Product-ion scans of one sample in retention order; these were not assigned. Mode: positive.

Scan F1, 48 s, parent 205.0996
115.053 16
117.057 13
118.064 12
130.065 7
139.079 5
142.066 6
143.070 8
144.082 8
146.061 43
147.066 6
159.094 7
188.070 100
188.128 14
189.077 22

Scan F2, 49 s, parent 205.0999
115.055 11
117.056 10
118.067 7
130.066 6
142.064 6
143.076 12
144.046 5
144.082 8
145.084 5
146.061 29
159.091 10
188.070 100
188.126 15
189.073 10

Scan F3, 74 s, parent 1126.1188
118.064 8
144.083 8
146.060 8
188.070 58
191.066 8
203.052 10
205.097 100
206.097 16
210.084 8
505.087 8
799.922 8
850.581 8
922.012 33
923.006 20

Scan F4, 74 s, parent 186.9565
115.053 24
117.068 24
118.064 100
135.948 23
142.064 21
143.010 19
143.071 34
144.075 70
146.061 63
147.067 25
170.067 21
181.955 20
184.961 22
185.074 44

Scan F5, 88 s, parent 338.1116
118.087 27
137.130 21
157.105 22
199.046 19
258.033 19
297.093 18
301.140 21
311.195 20
313.178 19
315.148 18
329.193 16
338.107 100

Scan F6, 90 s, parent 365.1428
105.068 86
125.138 79
149.971 76
186.084 79
187.993 69
220.090 69
245.068 69
259.056 69
287.087 100
302.156 83
317.188 72
319.159 86
359.249 90
363.172 83

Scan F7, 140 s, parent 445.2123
111.047 11
143.089 7
168.026 7
181.065 7
186.105 7
187.117 7
193.086 8
247.135 22
248.138 10
264.130 7
265.142 100
266.145 18
410.144 7
443.188 8

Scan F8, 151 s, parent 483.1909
121.024 57
137.061 100
217.135 52
227.028 52
243.089 64
247.042 52
259.097 50
264.094 55
281.132 52
299.097 57
304.080 55
315.122 86
340.129 76
453.125 55

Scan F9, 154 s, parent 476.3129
133.085 18
177.110 30
268.119 12
271.114 15
276.072 11
305.145 11
357.200 10
416.165 15
455.854 12
457.294 12
459.277 100
460.271 18
461.272 14
474.261 16

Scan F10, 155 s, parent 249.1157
105.070 10
118.038 8
128.065 8
142.075 9
159.074 10
160.115 9
171.102 8
175.099 10
176.066 9
188.080 12
207.066 11
213.115 23
233.080 8
249.113 100

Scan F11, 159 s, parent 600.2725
105.068 7
129.072 5
131.088 9
161.099 9
187.073 12
204.082 6
216.082 6
249.112 100
250.115 12
251.126 6
267.121 28
268.126 17
385.185 6
596.615 6

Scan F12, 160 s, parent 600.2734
157.062 10
158.073 11
159.083 6
187.072 9
189.093 6
204.077 9
219.104 7
231.105 8
249.112 100
250.114 16
251.117 6
267.122 51
268.127 6
563.143 8

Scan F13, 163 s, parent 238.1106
120.081 100
121.087 11
131.083 11
139.074 10
149.014 11
150.088 11
151.074 16
153.094 11
166.085 27
191.077 14
192.103 40
193.103 17
214.149 12
219.100 30

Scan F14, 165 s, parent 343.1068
105.034 10
132.101 8
163.075 35
164.080 9
181.049 100
182.054 18
185.044 8
185.167 10
199.057 11
200.124 7
213.160 9
283.082 7
325.086 8
341.196 8

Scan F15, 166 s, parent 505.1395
113.029 7
116.076 8
133.089 6
166.073 7
212.010 6
214.072 8
266.150 7
267.166 7
311.123 9
394.705 7
476.188 8
495.212 6
499.753 8
505.132 100

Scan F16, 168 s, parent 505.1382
93.047 5
119.085 5
133.101 5
137.093 8
151.044 5
169.054 6
265.103 5
265.140 10
274.053 5
374.060 7
383.069 5
436.068 5
472.157 5
505.133 100

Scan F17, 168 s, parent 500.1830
123.045 9
140.047 11
145.050 9
151.037 14
181.049 100
182.048 17
199.061 29
209.150 17
222.996 9
269.129 8
283.150 18
325.092 10
343.100 33
344.100 11

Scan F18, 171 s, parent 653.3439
117.074 6
152.045 6
211.131 6
233.159 6
307.160 6
327.166 6
337.113 11
337.166 6
357.100 6
365.219 6
419.184 6
422.148 6
525.417 6
653.337 100

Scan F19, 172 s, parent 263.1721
126.046 9
154.077 11
175.062 8
182.107 100
201.079 8
209.150 6
218.083 7
219.089 14
227.163 26
228.168 8
232.040 9
235.061 11
247.081 6
261.140 7

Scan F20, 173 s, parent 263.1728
104.034 4
157.055 4
169.100 4
182.107 100
183.110 4
183.134 4
193.074 8
201.081 5
217.050 5
219.089 6
227.162 11
232.037 4
235.062 9
251.080 6

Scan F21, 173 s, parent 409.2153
111.013 13
113.031 14
115.010 11
129.023 20
131.037 15
167.105 13
175.063 20
193.075 17
201.082 21
237.101 13
247.084 100
265.097 35
279.173 15
363.209 16

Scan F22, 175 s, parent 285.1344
103.075 5
137.061 5
153.096 6
165.086 5
168.927 6
177.170 6
185.117 6
191.110 6
225.052 6
253.062 6
257.088 8
267.198 5
283.115 12
285.132 100

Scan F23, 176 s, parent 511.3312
110.073 7
143.089 5
181.048 12
193.086 6
249.149 6
261.098 5
263.119 4
267.156 100
268.161 16
291.066 4
303.141 5
309.040 4
347.151 4
389.136 7

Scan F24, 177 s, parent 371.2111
107.086 10
121.102 11
133.100 100
134.103 18
135.080 12
137.096 80
138.100 12
149.131 15
173.129 15
191.143 76
192.148 11
209.154 43
210.159 12
369.226 16

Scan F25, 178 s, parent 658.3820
97.030 81
129.103 74
195.063 74
219.073 81
234.012 81
243.163 100
272.014 85
293.697 85
341.146 78
416.165 89
481.256 81
509.161 78
528.644 96
576.651 100

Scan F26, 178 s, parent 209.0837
103.054 14
117.032 15
121.065 18
133.027 26
133.103 18
145.028 26
147.050 12
149.059 47
163.074 15
177.054 77
178.059 19
191.072 54
191.143 18
209.082 100

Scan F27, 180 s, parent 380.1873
99.044 6
107.085 6
129.958 8
148.056 9
149.054 16
150.066 16
177.108 7
208.101 9
219.147 9
230.114 8
230.232 9
248.139 100
249.141 12
347.102 7

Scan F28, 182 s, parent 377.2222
125.097 18
150.044 6
153.090 9
171.101 100
171.977 6
172.100 7
189.112 98
190.116 20
203.131 12
225.058 6
230.105 6
259.094 6
300.084 6
375.177 8

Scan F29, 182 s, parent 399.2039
138.049 5
154.079 5
167.067 8
192.059 5
211.094 100
212.099 12
217.100 5
231.081 6
239.087 5
250.022 5
252.127 7
383.166 8
390.145 7
397.184 9

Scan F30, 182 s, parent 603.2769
151.113 4
171.032 6
178.132 4
193.039 4
209.049 18
210.053 7
227.059 31
245.069 43
263.080 22
307.149 5
362.182 4
415.164 100
416.165 22
433.169 10

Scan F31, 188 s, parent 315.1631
98.980 11
105.036 11
105.071 8
107.049 100
108.050 17
133.065 37
134.070 8
149.058 34
153.104 8
184.112 11
185.111 9
191.106 20
233.156 9
289.139 9

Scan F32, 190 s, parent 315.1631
103.054 5
105.033 6
105.070 7
107.049 100
108.053 12
133.066 49
134.069 10
149.059 19
150.061 6
191.106 14
211.075 5
258.082 8
282.202 7
295.129 6

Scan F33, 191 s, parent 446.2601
102.072 11
233.077 100
233.111 12
234.084 31
235.083 14
239.093 17
283.142 15
426.244 18
426.749 12
434.775 13
437.236 35
437.735 24
438.234 27
446.254 17

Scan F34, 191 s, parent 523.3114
153.054 14
155.068 23
178.071 10
181.050 100
185.080 33
199.061 15
204.107 10
228.050 11
325.089 14
343.100 36
430.114 10
480.977 11
507.483 10
523.304 17

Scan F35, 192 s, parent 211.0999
105.034 42
106.038 6
123.044 3
149.060 100
150.064 12
211.099 2

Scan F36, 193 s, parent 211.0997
105.033 28
106.035 5
149.060 100
150.064 11

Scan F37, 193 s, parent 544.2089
109.028 9
133.086 15
153.054 20
181.050 100
185.079 15
199.060 28
200.061 10
283.178 11
335.148 9
337.106 20
343.101 33
495.177 9
528.228 9
542.238 12

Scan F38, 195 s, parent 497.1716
108.019 11
139.038 11
151.040 100
153.054 16
154.058 10
169.050 27
185.081 34
253.082 10
295.079 26
297.144 9
298.147 10
313.089 40
314.093 9
315.153 9

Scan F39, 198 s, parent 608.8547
133.086 45
217.102 36
243.142 36
287.155 35
393.203 34
597.865 91
598.350 41
598.858 38
600.338 100
600.842 57
601.834 40
606.247 33
606.366 50
606.871 52

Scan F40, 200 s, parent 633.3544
131.071 22
177.114 16
215.087 16
305.157 22
307.017 14
323.188 15
393.209 18
437.233 14
611.317 14
622.347 33
622.852 27
630.334 60
630.864 85
631.359 100

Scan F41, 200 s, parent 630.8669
111.043 12
133.086 26
306.163 15
337.104 12
463.245 11
482.262 10
619.872 30
620.367 11
620.872 12
622.346 32
622.839 29
628.379 33
628.877 25
630.861 100

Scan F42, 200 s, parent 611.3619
111.055 9
133.086 12
195.118 10
249.102 10
327.202 10
331.184 11
508.247 11
600.331 22
601.338 13
608.839 19
609.092 10
609.207 11
609.329 12
611.355 100

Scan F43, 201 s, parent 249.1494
97.970 7
105.074 7
109.065 7
135.034 9
182.078 8
195.077 7
207.137 8
216.053 9
227.103 8
230.050 12
246.068 7
247.090 7
247.132 8
249.146 100

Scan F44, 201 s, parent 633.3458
133.084 9
155.076 6
292.179 5
324.188 5
366.138 8
393.205 14
437.260 6
622.348 27
622.841 18
623.356 12
630.328 10
630.856 42
631.362 23
633.340 100

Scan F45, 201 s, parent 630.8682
133.086 21
165.053 20
181.127 20
261.131 29
349.175 24
365.141 23
404.738 23
619.871 39
620.367 23
622.352 25
622.846 49
628.291 23
628.380 66
630.862 100

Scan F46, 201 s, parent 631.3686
131.067 32
177.112 38
207.140 49
261.129 33
365.133 60
393.216 51
453.252 35
481.263 54
519.183 35
619.863 52
620.371 48
622.352 65
628.381 100
628.886 79

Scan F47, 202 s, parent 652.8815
207.117 12
261.132 12
305.154 11
393.208 15
437.234 15
633.375 10
641.881 13
642.354 14
642.884 11
644.358 12
644.859 12
650.399 38
650.898 22
652.877 100

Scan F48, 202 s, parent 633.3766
103.024 7
121.061 6
155.066 6
219.126 6
249.140 6
303.165 7
365.135 13
399.111 7
492.279 7
589.333 9
630.308 8
630.857 11
631.365 10
633.369 100

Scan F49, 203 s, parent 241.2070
103.077 9
123.120 10
161.100 10
163.155 9
188.148 8
201.111 19
209.069 10
209.093 8
215.154 8
219.094 10
221.043 8
225.150 11
239.089 28
241.203 100

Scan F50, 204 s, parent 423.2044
137.070 6
191.085 7
213.065 6
222.082 10
223.095 100
224.094 30
235.136 6
261.153 6
280.989 6
291.201 7
340.089 6
389.246 6
407.210 7
423.199 8

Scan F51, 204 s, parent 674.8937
110.070 10
133.086 24
371.228 12
393.208 12
437.241 12
507.277 10
663.891 17
664.398 18
666.368 17
666.883 16
668.377 10
672.411 33
672.911 37
674.889 100

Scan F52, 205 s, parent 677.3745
99.046 7
137.075 8
183.103 8
217.957 8
352.158 10
365.133 15
385.174 8
431.158 8
654.724 8
666.374 10
674.363 9
674.886 34
675.388 35
677.368 100

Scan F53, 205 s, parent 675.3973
133.087 51
181.050 43
199.057 25
331.154 21
365.140 24
437.228 25
525.307 26
663.902 22
664.897 35
666.373 26
666.895 27
672.406 57
672.908 37
675.396 100

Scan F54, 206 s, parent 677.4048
133.083 18
151.039 18
181.048 12
209.079 10
215.139 10
313.094 13
341.180 11
344.107 29
385.185 10
620.221 11
674.884 15
675.150 18
675.386 12
677.396 100

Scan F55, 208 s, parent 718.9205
133.085 15
137.061 12
177.114 14
181.052 20
243.120 15
343.094 16
407.210 11
525.288 13
708.421 25
710.411 13
710.903 18
716.432 92
716.948 47
718.911 100

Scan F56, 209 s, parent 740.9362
133.087 33
221.005 22
481.258 28
482.279 22
570.309 25
729.937 26
732.423 24
732.911 25
737.293 25
738.448 100
738.952 62
739.026 24
739.218 29
739.341 24

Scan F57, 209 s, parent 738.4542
111.043 14
133.085 23
144.077 15
270.096 14
349.196 17
457.163 22
493.259 15
587.154 15
602.344 16
695.234 19
697.350 18
729.920 18
730.432 20
738.455 100

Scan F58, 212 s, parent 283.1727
107.049 100
108.052 11
109.101 8
124.079 5
132.091 6
133.065 9
133.098 5
147.081 9
175.112 6
189.129 19
223.091 7
243.236 9
267.186 5
283.169 9

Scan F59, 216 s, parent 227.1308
95.085 15
103.053 16
107.083 15
109.101 23
135.116 46
139.079 10
145.099 12
149.133 12
163.112 76
164.113 12
181.121 23
209.119 80
209.151 19
227.129 100

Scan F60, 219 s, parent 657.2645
167.088 10
179.086 10
180.080 11
181.049 100
182.053 15
210.118 10
283.077 14
315.170 13
321.185 11
325.094 12
343.104 37
344.104 21
512.617 10
574.343 10

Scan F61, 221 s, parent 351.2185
120.092 7
133.105 7
159.105 7
189.123 7
209.070 8
293.084 7
301.789 8
332.165 6
341.135 6
349.199 16
351.215 100

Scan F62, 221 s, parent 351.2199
121.042 4
147.086 4
179.038 4
191.143 4
249.147 4
262.150 5
290.047 5
295.088 4
306.084 4
306.220 4
317.178 5
333.097 5
349.196 23
351.215 100

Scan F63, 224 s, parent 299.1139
99.048 5
101.098 4
103.074 4
111.080 4
125.096 3
149.062 4
211.061 8
247.167 4
257.247 18
258.262 6
263.162 4
273.103 4
297.244 4
299.110 100

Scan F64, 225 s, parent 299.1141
111.082 2
177.056 2
183.153 2
237.091 6
238.096 3
239.237 3
257.247 10
263.163 3
271.079 4
275.253 3
276.265 3
279.140 9
297.148 8
299.110 100

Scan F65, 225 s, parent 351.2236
99.042 43
135.043 57
137.058 43
139.114 45
147.105 53
193.130 43
285.165 38
313.129 40
329.165 49
331.151 43
349.164 100
349.196 66

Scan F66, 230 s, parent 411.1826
165.012 3
177.092 3
193.091 3
217.084 100
218.087 15
219.090 4
243.160 3
276.177 3
287.050 3
297.138 3
304.122 3
305.055 5
311.118 6
409.257 4

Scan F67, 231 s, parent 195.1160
97.994 7
105.034 100
106.037 17
123.044 36
133.077 9
133.101 18
135.115 11
137.096 7
139.054 7
153.974 7
177.089 19
183.969 9
193.155 8
195.114 69

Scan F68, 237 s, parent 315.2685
105.033 13
120.092 6
149.060 14
150.061 7
151.069 7
155.148 8
172.115 6
211.136 8
212.201 100
213.203 21
242.021 7
313.166 7
313.305 7

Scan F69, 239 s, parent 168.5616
97.105 27
99.044 97
101.025 33
106.030 26
107.086 100
111.044 91
115.038 44
125.098 58
129.056 22
131.108 23
135.077 53
144.001 23
150.015 24
153.092 24

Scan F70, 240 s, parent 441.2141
103.077 64
117.089 54
137.056 62
141.131 67
151.071 64
156.893 64
164.940 64
207.137 62
213.114 67
223.106 67
237.149 54
264.112 67
415.038 59
439.221 100

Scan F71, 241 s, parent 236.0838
95.087 5
105.035 16
117.090 5
139.009 6
145.013 4
151.005 5
155.068 10
157.063 4
163.075 43
167.064 3
172.055 7
214.087 5
214.958 3
236.080 100

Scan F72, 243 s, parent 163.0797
97.100 8
102.016 9
104.918 10
105.034 100
106.040 5
107.048 7
116.967 7
137.996 8
139.981 8
140.982 8

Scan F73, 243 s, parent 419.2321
171.104 9
180.077 6
213.113 36
214.124 6
217.146 12
227.128 46
231.122 20
232.130 8
245.141 15
261.107 13
383.204 12
401.216 100
402.221 11
417.226 7

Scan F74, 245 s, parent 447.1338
211.025 9
241.070 4
247.061 4
269.044 4
282.056 5
303.051 7
328.057 5
329.059 6
331.038 5
384.043 4
429.116 5
433.206 19
445.244 5
447.128 100

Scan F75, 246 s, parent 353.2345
123.122 9
167.110 9
172.126 9
174.967 9
183.110 10
186.972 10
196.023 10
220.022 9
281.152 9
297.227 11
319.224 9
351.172 13
351.211 20
353.231 100

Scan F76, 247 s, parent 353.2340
153.092 5
189.123 4
233.192 7
277.209 4
287.074 4
303.048 4
311.983 4
313.312 5
324.077 4
331.209 4
339.331 4
351.172 7
351.215 14
353.230 100

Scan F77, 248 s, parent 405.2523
107.085 7
125.094 11
177.091 8
189.111 11
199.129 10
209.030 8
217.143 30
227.126 17
245.141 35
367.255 11
369.228 23
387.236 100
388.241 45
389.257 8

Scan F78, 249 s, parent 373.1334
125.022 28
153.015 93
166.094 30
171.027 42
178.995 30
181.013 51
182.022 37
197.009 30
282.052 37
299.049 34
315.083 76
327.051 65
343.079 100
358.112 43

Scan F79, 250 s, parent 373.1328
124.013 43
125.023 69
148.053 45
163.074 51
165.055 78
178.068 43
214.131 43
237.150 45
276.082 45
295.188 49
333.074 49
343.078 100
357.099 80
358.110 57

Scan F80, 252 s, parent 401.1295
215.070 91
217.080 72
219.179 75
224.119 72
227.074 94
246.142 94
272.071 100
301.064 78
309.030 75
313.033 75
323.062 78
366.234 84
386.274 72
399.204 94

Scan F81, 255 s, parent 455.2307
109.981 61
174.106 64
188.151 61
194.051 61
239.119 61
247.101 81
258.093 64
311.141 61
324.001 61
355.115 67
416.201 72
452.232 78
452.313 67
453.274 100

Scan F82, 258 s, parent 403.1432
142.009 9
165.056 10
173.105 10
256.066 9
276.092 10
285.889 10
289.068 10
291.215 11
301.073 15
313.126 10
330.075 16
343.053 16
374.103 11
403.138 100

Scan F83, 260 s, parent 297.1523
107.049 100
107.089 9
108.055 9
109.061 7
123.117 6
133.064 8
179.107 6
219.212 9
234.154 10
251.114 6
257.249 36
259.164 6
275.254 8
276.087 10

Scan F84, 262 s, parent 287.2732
103.077 9
109.105 12
123.080 7
137.005 7
137.096 6
174.040 6
226.216 100
227.221 13
249.189 6
265.088 9
270.241 24
271.249 10
285.274 10
287.269 80

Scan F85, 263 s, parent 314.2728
93.074 9
109.094 9
115.057 9
149.061 20
150.059 9
203.122 9
209.112 10
231.177 10
248.237 16
278.246 100
279.252 12
281.081 9
291.856 12
312.222 9

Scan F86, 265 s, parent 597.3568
163.061 27
163.143 13
173.063 8
211.093 8
219.214 10
237.222 13
255.231 100
255.271 8
256.236 29
257.231 8
273.246 9
299.112 8
336.852 8
595.338 14

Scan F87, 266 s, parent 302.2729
121.103 6
122.103 7
139.993 6
185.193 6
197.096 6
204.093 6
236.238 9
242.095 6
248.233 8
249.226 7
265.136 9
266.248 100
267.252 26
284.260 21

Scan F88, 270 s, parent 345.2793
105.034 5
143.084 3
146.084 3
163.073 12
226.216 100
227.220 13
228.222 6
243.213 3
257.085 3
283.162 3
289.068 3
306.139 3
342.112 3
345.275 40

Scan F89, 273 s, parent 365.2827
126.053 32
147.085 14
149.130 25
157.128 14
189.095 16
195.113 14
240.235 26
262.213 100
263.219 23
290.188 15
307.271 76
321.286 22
349.255 24
363.212 14

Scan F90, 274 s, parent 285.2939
104.127 13
106.085 12
125.091 12
135.076 13
135.115 21
173.157 13
188.033 14
202.143 12
230.220 13
240.234 100
241.235 14
243.229 13
249.112 12
256.060 12

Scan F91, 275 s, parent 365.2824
93.047 9
95.048 7
110.069 7
121.046 7
126.053 16
145.103 10
157.074 8
198.169 8
208.083 8
240.239 10
262.215 17
307.271 22
308.271 10
365.277 100

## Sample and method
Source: Homo sapiens
Mass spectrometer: maXis
Sample: material: skin swab
Title: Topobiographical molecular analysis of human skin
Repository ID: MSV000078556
